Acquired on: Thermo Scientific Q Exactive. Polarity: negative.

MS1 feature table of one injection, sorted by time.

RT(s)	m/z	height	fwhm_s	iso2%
161	287.223	5.0e5	4	-
161	171.066	1.3e6	8	-
161	115.076	1.3e6	6	-
161	127.077	1.2e6	6	-
161	195.103	1.1e6	9	-
161	241.039	1.0e6	3	-
161	333.192	8.8e5	5	-
161	203.093	8.2e5	7	-
161	155.108	6.7e5	6	-
161	305.125	6.1e5	4	-
161	299.027	1.5e6	3	-
161	245.140	8.3e5	9	-
162	247.119	1.1e6	4	-
162	379.199	5.1e5	2	-
162	217.072	1.2e6	5	-
162	261.135	1.1e6	5	-
162	275.150	7.5e5	7	-
162	291.065	6.4e5	4	-
162	419.148	5.8e5	3	-
162	377.102	5.3e5	3	-
162	261.098	1.4e6	6	-
162	263.069	8.6e5	3	-
162	146.025	5.7e5	2	-
162	347.091	4.7e5	2	-
163	451.212	1.4e6	3	-
163	395.184	1.3e6	3	-
163	377.137	1.3e6	3	-
163	289.085	1.3e6	2	-
163	626.347	1.3e6	3	-
163	339.122	1.2e6	3	-
163	578.346	1.2e6	3	-
163	305.080	1.2e6	3	-
163	439.283	1.1e6	3	-
163	351.158	1.1e6	3	-
163	337.216	1.1e6	4	-
163	305.117	1.1e6	3	-
163	363.158	1.1e6	2	-
163	467.206	1.0e6	3	-
163	449.194	9.8e5	2	-
163	355.153	9.7e5	2	-
163	347.127	9.6e5	3	-
163	333.112	9.5e5	3	-
163	425.159	9.5e5	3	-
163	367.117	9.1e5	3	-
163	397.164	9.0e5	3	-
163	435.179	8.8e5	3	-
163	437.159	8.8e5	3	-
163	319.096	8.8e5	2	-
163	423.143	8.6e5	3	-
163	451.175	8.1e5	3	-
163	479.206	7.8e5	3	-
163	323.163	7.6e5	2	-
163	409.200	7.4e5	2	-
163	437.195	7.2e5	3	-
163	325.106	7.0e5	3	-
163	405.132	6.9e5	3	-
163	281.080	6.8e5	3	-
163	319.177	6.8e5	7	-
163	411.161	6.7e5	2	-
163	339.103	6.5e5	3	-
163	303.101	6.4e5	2	-
163	263.106	6.3e5	2	-
163	375.121	6.3e5	2	-
163	309.075	6.1e5	3	-
163	439.211	6.1e5	2	-
163	453.190	6.1e5	3	-
163	391.117	5.8e5	3	-
163	383.148	5.6e5	2	-
163	509.252	5.5e5	2	-
163	319.132	5.4e5	2	-
163	389.137	5.2e5	2	-
163	507.236	5.1e5	2	-
163	493.221	5.1e5	2	-
163	337.179	4.9e5	2	-
163	379.189	4.8e5	2	-
163	433.163	4.7e5	2	-
163	361.106	4.6e5	3	-
163	275.070	4.4e5	2	-
163	423.162	4.2e5	2	-
163	395.129	4.2e5	2	-
163	379.153	1.5e6	3	-
163	251.069	1.4e6	3	-
163	379.117	1.3e6	4	-
163	395.148	1.2e6	3	-
163	411.180	1.2e6	3	-
163	391.153	1.2e6	2	-
163	465.190	1.1e6	3	-
163	259.155	1.1e6	6	-
163	381.133	1.1e6	3	-
163	297.092	1.0e6	2	-
163	297.111	9.6e5	2	-
163	465.226	9.3e5	2	-
163	295.132	9.0e5	2	-
163	321.148	8.7e5	3	-
163	453.226	8.6e5	2	-
163	265.085	8.6e5	3	-
163	381.168	8.3e5	2	-
163	335.091	8.2e5	3	-
163	339.158	8.2e5	2	-
163	279.065	8.0e5	3	-
163	405.168	7.9e5	2	-
163	323.108	7.6e5	2	-
163	481.221	7.4e5	2	-
163	353.174	6.8e5	2	-
163	283.096	6.7e5	2	-
163	435.143	6.5e5	3	-
163	337.123	6.3e5	3	-
163	377.173	6.1e5	2	-
163	421.199	5.8e5	2	-
163	335.163	5.6e5	3	-
163	355.249	5.6e5	3	-
163	525.249	5.4e5	2	-
163	469.221	5.3e5	3	-
163	439.175	5.2e5	2	-
163	221.059	5.2e5	2	-
163	463.210	5.1e5	2	-
163	425.195	5.0e5	2	-
163	571.291	4.9e5	4	-
163	463.175	4.8e5	3	-
163	421.128	4.3e5	4	-
163	193.027	4.3e5	2	-
163	253.067	4.2e5	3	-
163	293.117	1.5e6	3	-
163	281.116	1.1e6	2	-
163	427.171	1.0e6	4	-
163	367.153	9.8e5	3	-
163	325.143	6.8e5	2	-
163	311.091	6.0e5	2	-
163	321.075	5.7e5	3	-
163	281.097	5.5e5	2	-
163	235.075	4.9e5	2	-
163	239.051	4.7e5	2	-
163	397.200	4.6e5	2	-
164	323.091	1.5e6	5	-
164	159.066	1.4e6	7	-
164	341.138	9.6e5	3	-
164	237.090	6.3e5	3	-
164	325.088	5.2e5	3	-
164	265.049	4.1e5	3	-
164	71.014	1.3e6	23	-
164	524.300	6.3e5	6	-
164	620.293	5.9e5	4	-
164	476.279	5.4e5	5	-
164	369.229	5.1e5	4	-
164	462.287	4.2e5	4	-
164	310.096	4.1e5	2	-
164	321.184	3.8e5	2	-
164	556.318	1.1e6	5	-
164	273.171	9.8e5	6	-
164	215.129	3.9e5	20	-
165	311.151	2.4e5	5	-
165	533.303	9.2e5	5	-
165	132.868	4.7e5	29	-
165	478.295	3.2e5	5	-
165	488.493	3.1e5	22	-
165	498.264	2.1e5	7	-
165	840.533	9.3e5	27	44
165	561.334	7.9e5	6	-
165	195.030	2.9e5	6	-
165	864.530	2.1e5	9	-
166	408.988	4.0e5	20	-
166	434.491	2.1e5	16	-
166	513.996	2.0e5	22	-
166	125.946	1.3e6	23	-
166	74.940	8.2e5	25	-
166	409.987	7.0e5	23	-
166	127.944	5.0e5	22	-
166	382.487	4.1e5	20	-
166	461.991	3.9e5	20	-
166	435.489	3.3e5	3	-
166	437.487	2.8e5	20	-
166	127.017	2.4e5	15	-
166	116.929	2.0e5	8	-
166	247.083	1.9e5	24	-
166	356.983	1.3e6	24	-
166	354.986	1.1e6	23	-
166	246.983	8.6e5	24	-
166	299.986	7.9e5	24	-
166	464.987	7.4e5	24	-
166	108.920	7.3e5	23	-
166	305.977	5.4e5	23	-
166	319.241	4.0e5	20	-
166	489.491	3.7e5	20	-
166	302.982	3.0e5	18	-
166	410.985	3.0e5	17	-
166	491.488	3.0e5	16	-
166	623.997	2.3e5	20	-
166	291.210	2.3e5	18	-
166	275.481	2.3e5	19	-
167	303.980	1.2e6	24	-
167	460.993	6.8e5	23	-
167	407.989	5.9e5	22	-
167	252.974	3.1e5	23	-
167	352.989	3.0e5	20	-
167	123.949	1.3e6	23	-
167	355.985	9.1e5	22	-
167	135.895	4.9e5	9	-
167	146.967	2.4e5	23	-
167	621.999	1.9e5	19	-
167	519.987	1.9e5	19	-
167	381.488	3.5e5	20	-
167	125.900	2.6e5	4	-
168	353.988	3.7e5	16	-
168	134.865	2.4e5	28	-
168	487.494	2.3e5	18	-
168	137.892	2.2e5	6	-
168	329.483	1.1e6	22	-
168	358.981	4.6e5	21	-
168	515.993	4.3e5	22	-
168	383.485	4.2e5	22	-
168	384.484	3.4e5	22	-
168	597.495	2.2e5	19	-
168	106.923	7.2e5	24	-
168	466.984	3.0e5	22	-
168	125.900	2.4e5	1	-
168	276.480	2.2e5	18	-
168	465.985	2.1e5	18	-
169	330.482	1.0e6	22	-
169	498.991	2.5e5	4	-
169	99.926	2.1e5	18	-
169	321.238	1.7e5	12	-
170	598.493	1.8e5	19	-
170	517.990	3.4e5	22	-
170	785.003	1.8e5	17	-
171	462.990	1.1e6	24	-
171	490.490	3.6e5	21	-
171	622.998	2.0e5	18	-
171	91.967	4.5e5	23	-
171	436.488	3.2e5	22	-
171	458.996	1.8e5	22	-
172	189.041	6.9e5	25	-
172	125.900	2.1e5	3	-
172	357.982	6.0e5	21	-
172	331.480	5.5e5	23	-
172	173.004	3.9e5	50	-
173	498.991	2.0e5	14	-
173	327.233	1.8e5	22	-
173	624.995	1.8e5	20	-
173	328.485	1.1e6	22	-
173	250.977	9.3e5	24	-
173	327.486	5.5e5	22	-
173	463.988	4.5e5	21	-
173	411.984	4.1e5	22	-
173	110.917	2.6e5	21	-
173	248.980	1.4e6	24	-
173	838.007	2.4e5	19	-
173	297.099	2.2e5	17	-
173	125.900	2.1e5	1	-
173	108.902	2.1e5	74	-
174	332.479	2.6e5	21	-
174	125.900	2.1e5	3	-
175	199.970	6.0e5	24	-
177	464.302	4.3e5	20	-
177	837.008	1.7e5	18	-
177	97.030	1.7e5	38	-
177	125.900	2.2e5	2	-
178	819.532	2.7e5	25	-
178	246.107	2.6e5	20	-
179	145.051	6.2e5	37	-
179	159.030	3.0e5	23	-
179	125.900	2.1e5	3	-
179	85.030	2.1e5	44	-
179	208.065	2.0e5	27	-
179	218.104	1.3e6	23	-
179	514.994	1.7e5	15	-
179	101.024	9.0e5	46	-
179	123.045	2.4e5	21	-
180	201.041	2.3e5	19	-
180	173.082	2.2e5	28	-
180	137.024	1.7e5	34	-
180	117.056	3.0e5	35	-
180	233.103	2.6e5	26	-
180	83.050	2.3e5	26	-
180	816.533	1.5e6	29	-
180	254.080	2.5e5	26	-
180	131.071	2.5e5	31	-
180	151.040	2.0e5	38	-
181	818.531	5.8e5	28	-
181	103.040	4.4e5	30	-
181	146.867	2.5e5	13	-
181	166.835	1.9e5	26	-
181	144.870	2.8e5	13	-
181	113.025	2.1e5	28	-
182	164.840	4.6e5	28	-
182	200.932	1.8e5	28	-
182	118.970	2.5e5	33	-
182	92.035	1.7e5	20	-
183	162.843	5.3e5	28	-
183	219.088	3.4e5	29	-
183	158.082	3.1e5	20	-
183	125.900	2.6e5	4	-
183	817.536	7.4e5	28	-
183	99.009	2.8e5	24	-
184	792.533	6.7e5	28	41
184	886.554	1.7e5	22	-
184	217.003	2.2e5	11	-
184	311.127	1.7e5	18	-
184	131.035	2.1e5	22	-
185	75.009	9.1e5	44	-
185	96.922	6.5e5	47	-
185	106.041	3.2e5	2	-
185	123.049	1.8e5	17	-
186	845.569	3.6e5	17	-
186	128.035	3.1e5	27	-
186	105.038	1.7e5	25	-
186	116.973	7.0e5	35	-
186	864.577	3.2e5	22	-
186	846.562	2.7e5	23	-
186	868.563	1.9e5	26	-
187	865.580	1.8e5	22	-
188	122.033	2.5e5	52	-
189	210.932	2.1e5	30	-
189	844.566	6.3e5	31	-
189	840.577	5.8e5	20	17
189	208.935	4.7e5	32	-
189	868.608	4.0e5	12	13
189	125.900	2.7e5	15	-
189	121.031	2.0e5	25	-
189	169.017	2.0e5	21	-
190	123.902	7.5e5	36	-
190	816.576	2.9e5	19	-
192	116.072	6.1e5	31	-
192	114.936	1.7e5	12	-
193	129.006	2.2e5	31	-
194	130.087	9.5e5	37	-
194	175.025	2.2e5	10	-
195	119.017	4.5e5	16	-
195	179.038	5.2e5	35	-
195	94.981	5.2e5	10	-
195	120.038	2.6e5	39	-
195	112.986	4.6e5	17	-
198	93.035	2.4e5	38	-
198	138.020	2.1e5	72	-
201	159.066	2.8e5	5	-
202	144.970	6.0e5	7	-
202	329.483	3.3e5	5	-
202	356.983	2.6e5	7	-
202	354.986	2.5e5	6	-
202	328.485	2.4e5	6	-
202	330.482	2.6e5	5	-
202	108.920	2.1e5	7	-
202	106.923	2.1e5	6	-
203	406.168	1.1e6	6	4
203	355.985	2.3e5	4	-
203	460.993	2.1e5	7	-
203	199.970	2.0e5	7	-
203	330.919	1.8e5	12	-
203	409.987	1.8e5	6	-
204	106.041	2.6e5	1	-
209	94.981	3.9e5	9	-
210	87.045	2.6e5	55	-
211	219.176	2.4e5	35	-
214	186.104	1.9e5	53	-
215	396.349	2.6e5	30	-
216	135.045	3.1e5	38	-
216	144.046	1.3e6	35	-
216	155.062	2.3e5	30	-
216	130.066	1.9e5	26	-
217	130.944	1.7e5	28	-
218	115.921	2.5e5	27	-
218	303.233	6.0e5	12	-
219	327.233	3.1e5	12	-
219	126.905	4.7e5	34	-
219	83.025	2.1e5	15	-
220	98.949	6.9e5	7	-
220	100.946	2.1e5	14	-
221	297.153	5.6e5	27	-
221	393.278	1.4e6	20	30
221	325.185	9.6e5	28	-
221	366.250	4.4e5	20	-
221	372.304	3.4e5	25	-
221	265.148	4.3e5	27	-
221	173.004	2.8e5	8	-
224	279.233	9.9e5	12	-
224	326.188	1.9e5	26	-
224	281.249	1.5e6	13	-
224	311.169	1.1e6	28	-
224	367.244	7.0e5	20	-
224	339.200	6.2e5	28	-
224	234.981	4.0e5	115	-
224	248.080	8.1e5	12	-
224	319.241	6.1e5	11	35
224	421.227	2.1e5	28	-
226	769.503	4.3e5	9	-
227	323.091	3.3e5	22	-
227	116.929	4.2e5	28	-
227	770.507	1.8e5	9	-
228	269.249	4.0e5	11	-
228	253.218	7.4e5	11	-
228	291.210	3.5e5	10	-
230	106.041	2.3e5	2	-
231	241.218	6.2e5	10	-
231	255.197	4.6e5	12	-
231	227.202	9.1e5	9	-
232	116.004	2.8e5	37	-
232	208.986	2.6e5	20	-
232	224.008	1.8e5	28	-
234	245.067	2.6e5	21	-
234	223.997	1.4e6	9	33
234	329.153	5.0e5	8	-
